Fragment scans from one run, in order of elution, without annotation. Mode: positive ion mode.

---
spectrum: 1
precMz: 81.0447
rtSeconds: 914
mass: [54.034,79.054,81.045]
height: [100,6,43]

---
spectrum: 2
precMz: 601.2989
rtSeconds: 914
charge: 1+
mass: [491.313,493.328,527.338,529.352,563.304,565.323,601.292]
height: [7,19,24,90,30,100,72]

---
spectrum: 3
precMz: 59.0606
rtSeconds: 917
mass: [59.049,59.061,59.069]
height: [33,100,26]

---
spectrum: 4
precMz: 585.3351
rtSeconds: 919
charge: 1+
mass: [65.037,299.139,511.340,547.361,549.369,585.335]
height: [4,2,5,72,14,100]

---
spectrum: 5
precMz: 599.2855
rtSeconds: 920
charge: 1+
mass: [74.096,86.959,92.081,433.911,491.313,525.319,527.337,545.346,561.290,561.371,563.305]
height: [2,2,5,2,7,5,42,3,10,5,100]

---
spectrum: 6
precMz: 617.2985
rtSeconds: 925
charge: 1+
mass: [509.331,543.335,545.286,545.359,579.310,581.323,617.294]
height: [5,2,3,14,8,76,100]

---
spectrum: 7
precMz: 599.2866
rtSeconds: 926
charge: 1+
mass: [92.079,491.311,525.317,527.339,561.288,561.374,563.308]
height: [3,6,4,32,5,4,100]

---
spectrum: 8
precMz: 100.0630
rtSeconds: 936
mass: [55.055,56.050,57.935,58.065,72.081,77.042,82.065,83.086,89.002,97.010,98.007]
height: [100,29,29,28,41,35,42,100,44,51,41]

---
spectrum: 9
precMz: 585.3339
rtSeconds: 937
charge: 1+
mass: [65.034,65.037,89.060,158.858,299.138,475.319,511.342,513.353,547.362,549.376,585.335]
height: [1,4,2,1,3,5,14,3,56,11,100]

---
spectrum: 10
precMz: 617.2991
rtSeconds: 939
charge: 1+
mass: [92.080,473.305,507.309,509.336,543.280,545.295,545.352,545.827,579.313,581.327,617.295]
height: [4,4,2,9,3,11,13,2,7,69,100]

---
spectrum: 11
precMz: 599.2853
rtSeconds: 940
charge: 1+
mass: [491.314,525.317,527.339,561.294,561.369,563.310,599.278]
height: [5,3,31,5,2,100,78]

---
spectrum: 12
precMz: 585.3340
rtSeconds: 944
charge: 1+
mass: [65.034,65.037,299.139,475.317,511.340,513.350,547.284,547.363,549.301,549.379,585.336]
height: [2,5,2,3,16,2,1,54,3,9,100]

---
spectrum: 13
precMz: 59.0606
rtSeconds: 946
mass: [54.035,59.061]
height: [3,100]

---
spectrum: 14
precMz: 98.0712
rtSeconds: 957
mass: [51.080,54.034,56.037,56.050,57.045,70.065,71.060,71.068,81.045,98.071]
height: [2,3,3,14,20,14,4,4,12,100]

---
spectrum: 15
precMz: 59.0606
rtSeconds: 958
mass: [51.842,59.061]
height: [3,100]

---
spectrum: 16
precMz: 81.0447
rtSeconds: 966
mass: [54.034,79.054,81.045]
height: [100,3,43]

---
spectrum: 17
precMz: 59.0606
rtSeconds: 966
mass: [56.464,59.061]
height: [3,100]

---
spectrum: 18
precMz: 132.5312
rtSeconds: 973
mass: [79.997,86.096,88.004,88.022,89.002,97.010,98.007,101.011,105.070,107.012,110.025,115.964,117.959,118.967,119.031]
height: [5,16,5,4,61,11,100,3,3,17,5,3,22,7,6]

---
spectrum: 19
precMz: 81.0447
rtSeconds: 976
mass: [54.034,79.054,81.045]
height: [100,6,44]

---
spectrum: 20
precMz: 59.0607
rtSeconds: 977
mass: [51.560,59.061]
height: [3,100]

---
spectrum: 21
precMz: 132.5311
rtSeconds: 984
mass: [59.930,62.929,79.997,86.096,88.004,88.022,89.002,97.010,98.007,100.014,101.012,107.012,110.017,110.026,115.964,116.967,117.959,118.967,119.031]
height: [4,3,6,15,10,3,80,10,100,3,4,14,3,6,4,2,19,6,4]

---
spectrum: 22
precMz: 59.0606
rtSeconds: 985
mass: [50.033,59.061]
height: [4,100]

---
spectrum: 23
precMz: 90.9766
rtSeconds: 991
mass: [50.015,57.935,65.039,88.004,89.002]
height: [23,35,42,100,47]

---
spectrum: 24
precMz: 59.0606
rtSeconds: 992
mass: [51.195,51.783,55.363,59.061]
height: [2,2,2,100]

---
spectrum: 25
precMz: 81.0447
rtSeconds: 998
mass: [54.034,79.054,81.045]
height: [100,4,48]

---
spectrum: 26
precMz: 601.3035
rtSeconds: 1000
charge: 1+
mass: [78.928,92.080,133.058,378.141,491.317,493.328,511.340,527.336,529.357,563.313,565.326,601.299]
height: [2,5,2,2,3,15,2,7,50,12,100,80]

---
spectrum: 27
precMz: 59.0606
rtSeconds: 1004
mass: [59.049,59.061,59.069]
height: [25,100,36]

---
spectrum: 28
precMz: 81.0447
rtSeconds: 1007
mass: [53.039,54.034,79.054,81.045]
height: [3,100,2,44]

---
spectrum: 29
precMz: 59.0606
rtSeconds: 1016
mass: [52.434,56.674,59.061]
height: [4,4,100]

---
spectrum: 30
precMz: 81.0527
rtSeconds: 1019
mass: [54.034,79.054,81.053]
height: [100,2,42]

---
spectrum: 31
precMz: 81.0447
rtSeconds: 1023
mass: [54.034,79.054,81.045]
height: [100,5,44]

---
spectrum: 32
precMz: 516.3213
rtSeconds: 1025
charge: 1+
mass: [77.070,396.235,416.353,457.655,462.335,471.902,475.291,480.345,516.322]
height: [2,3,3,2,32,2,3,100,69]

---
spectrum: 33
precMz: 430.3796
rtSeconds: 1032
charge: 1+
mass: [53.971,92.082,145.029,149.096,164.083,164.115,165.091,166.094,205.123,258.013,430.380]
height: [1,1,1,1,20,1,36,3,6,1,100]

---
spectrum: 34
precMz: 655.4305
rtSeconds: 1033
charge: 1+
mass: [293.209,317.209,349.235,473.300,581.271,583.275,619.247,619.454,655.429]
height: [11,3,12,4,3,2,5,100,21]

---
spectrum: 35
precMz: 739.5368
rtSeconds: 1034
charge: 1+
mass: [55.938,81.981,86.097,184.073,185.077,186.077,294.745,319.224,321.239,335.219,337.234,381.297,651.381,701.546,703.564,739.544]
height: [2,3,2,36,7,3,3,13,3,8,25,11,3,17,100,95]

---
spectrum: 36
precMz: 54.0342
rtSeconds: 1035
mass: [52.018,54.034]
height: [11,100]

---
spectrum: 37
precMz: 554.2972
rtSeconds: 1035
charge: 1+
mass: [60.045,92.077,92.082,280.263,400.171,413.223,416.354,438.331,439.317,458.362,476.328,478.326,480.344,482.350,494.338,496.336,516.322,518.321,554.297]
height: [2,3,2,3,2,8,2,2,13,11,6,4,100,8,6,8,25,28,23]

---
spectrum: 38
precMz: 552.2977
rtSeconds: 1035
mass: [62.060,92.080,104.107,184.074,263.236,411.224,439.318,458.361,476.330,480.344,494.340,516.244,516.321,552.299]
height: [3,2,5,7,3,39,15,8,6,100,17,2,55,22]

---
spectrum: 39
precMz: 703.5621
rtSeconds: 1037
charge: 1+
mass: [82.934,113.103,184.073,195.100,242.737,247.130,317.209,319.224,335.219,335.257,337.233,563.444,615.470,631.507,665.501,685.554,703.563]
height: [1,1,2,3,1,3,4,10,17,1,3,2,5,4,1,2,100]

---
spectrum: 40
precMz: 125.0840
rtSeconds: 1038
mass: [57.935,69.070,82.065,84.044,84.064,84.081,98.984,108.080,116.972,125.083]
height: [18,31,17,41,17,42,23,21,37,100]

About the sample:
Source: Homo sapiens
Run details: method: LC-MS/MS positive, data-dependent MS2 setting IE1; material: vaginal fluid
Title: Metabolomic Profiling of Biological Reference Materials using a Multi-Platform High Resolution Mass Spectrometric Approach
